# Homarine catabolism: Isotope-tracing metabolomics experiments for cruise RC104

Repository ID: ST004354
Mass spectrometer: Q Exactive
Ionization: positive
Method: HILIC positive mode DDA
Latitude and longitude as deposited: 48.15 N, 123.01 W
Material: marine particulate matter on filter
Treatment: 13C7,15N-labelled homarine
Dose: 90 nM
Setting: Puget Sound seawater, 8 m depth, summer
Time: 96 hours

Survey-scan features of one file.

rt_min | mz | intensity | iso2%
1.73 | 207.1377 | 2.5e4 | -
1.73 | 366.2117 | 2.5e4 | -
1.73 | 268.1749 | 2.4e4 | -
1.73 | 332.2425 | 2.4e4 | -
1.73 | 372.2222 | 2.3e4 | -
1.73 | 484.2384 | 2.0e4 | -
1.73 | 334.2581 | 1.9e4 | -
1.73 | 283.1900 | 1.9e4 | -
1.73 | 125.0961 | 1.9e4 | -
1.73 | 464.2310 | 1.8e4 | -
1.73 | 313.1542 | 1.7e4 | -
1.73 | 203.1428 | 1.6e4 | -
1.73 | 169.1221 | 1.5e4 | -
1.73 | 185.1323 | 1.4e4 | -
1.75 | 199.0962 | 6.2e4 | -
1.75 | 426.2478 | 4.7e4 | -
1.75 | 382.2218 | 4.5e4 | -
1.75 | 347.1842 | 4.5e4 | -
1.75 | 428.3001 | 4.3e4 | -
1.75 | 179.1064 | 3.8e4 | -
1.75 | 400.2688 | 3.7e4 | -
1.75 | 129.0698 | 3.6e4 | -
1.75 | 360.2738 | 3.1e4 | -
1.75 | 312.1800 | 2.9e4 | -
1.75 | 157.1010 | 2.8e4 | -
1.75 | 287.1120 | 2.8e4 | -
1.75 | 163.0751 | 2.6e4 | -
1.75 | 217.1220 | 2.4e4 | -
1.75 | 115.0543 | 2.3e4 | -
1.75 | 372.2374 | 2.2e4 | -
1.75 | 225.1482 | 2.1e4 | -
1.75 | 310.2007 | 2.0e4 | -
1.75 | 512.2696 | 1.8e4 | -
1.75 | 155.1064 | 1.7e4 | -
1.75 | 370.1854 | 1.7e4 | -
1.75 | 626.2835 | 1.7e4 | -
1.75 | 183.1167 | 1.6e4 | -
1.75 | 169.1009 | 1.5e4 | -
1.78 | 181.0856 | 6.7e4 | -
1.78 | 196.1694 | 5.8e4 | -
1.78 | 216.1228 | 5.6e4 | -
1.78 | 276.1801 | 4.9e4 | -
1.78 | 133.1011 | 3.9e4 | -
1.78 | 426.2327 | 3.6e4 | -
1.78 | 328.1959 | 3.4e4 | -
1.78 | 147.1166 | 3.0e4 | -
1.78 | 328.2113 | 2.9e4 | -
1.78 | 199.1884 | 2.8e4 | -
1.78 | 177.1272 | 2.5e4 | -
1.78 | 335.2210 | 2.5e4 | -
1.78 | 251.1637 | 2.2e4 | -
1.78 | 350.2055 | 2.1e4 | -
1.78 | 556.2959 | 2.0e4 | -
1.78 | 424.2323 | 1.9e4 | -
1.81 | 394.2065 | 5.5e4 | -
1.81 | 109.1014 | 4.5e4 | -
1.81 | 398.2014 | 3.4e4 | -
1.81 | 309.2055 | 3.2e4 | -
1.81 | 326.1804 | 3.1e4 | -
1.81 | 171.1014 | 2.4e4 | -
1.81 | 225.1118 | 1.9e4 | -
1.81 | 528.2645 | 1.7e4 | -
1.81 | 258.1333 | 1.6e4 | -
1.81 | 378.2115 | 1.6e4 | -
1.81 | 151.1115 | 1.5e4 | -
1.83 | 193.1432 | 5.6e4 | -
1.83 | 210.1697 | 3.7e4 | -
1.83 | 280.1731 | 2.9e4 | -
1.83 | 388.2533 | 2.9e4 | -
1.83 | 298.1644 | 2.0e4 | -
1.83 | 233.1169 | 1.6e4 | -
1.83 | 292.1983 | 1.5e4 | -
1.83 | 237.1118 | 1.3e4 | -
1.85 | 354.1752 | 6.4e4 | -
1.85 | 244.1904 | 4.2e4 | -
1.85 | 246.2424 | 4.2e4 | -
1.85 | 352.1596 | 3.7e4 | -
1.85 | 226.1798 | 3.2e4 | -
1.85 | 187.0963 | 2.7e4 | -
1.85 | 382.2065 | 2.3e4 | -
1.85 | 380.1909 | 2.3e4 | -
1.85 | 440.3001 | 2.3e4 | -
1.85 | 342.2381 | 2.2e4 | -
1.85 | 354.1904 | 1.9e4 | -
1.85 | 221.1695 | 1.9e4 | -
1.85 | 280.1620 | 1.7e4 | -
1.85 | 270.1695 | 1.7e4 | -
1.85 | 327.2006 | 1.4e4 | -
1.85 | 412.2170 | 1.4e4 | -
1.85 | 253.1431 | 1.3e4 | -
1.88 | 349.1998 | 6.6e4 | -
1.88 | 273.1844 | 6.6e4 | -
1.88 | 340.2113 | 5.3e4 | -
1.88 | 316.2225 | 5.2e4 | -
1.88 | 121.1012 | 3.2e4 | -
1.88 | 260.1852 | 2.9e4 | -
1.88 | 107.0857 | 2.9e4 | -
1.88 | 444.2949 | 2.7e4 | -
1.88 | 163.1115 | 2.7e4 | -
1.88 | 215.1428 | 2.6e4 | -
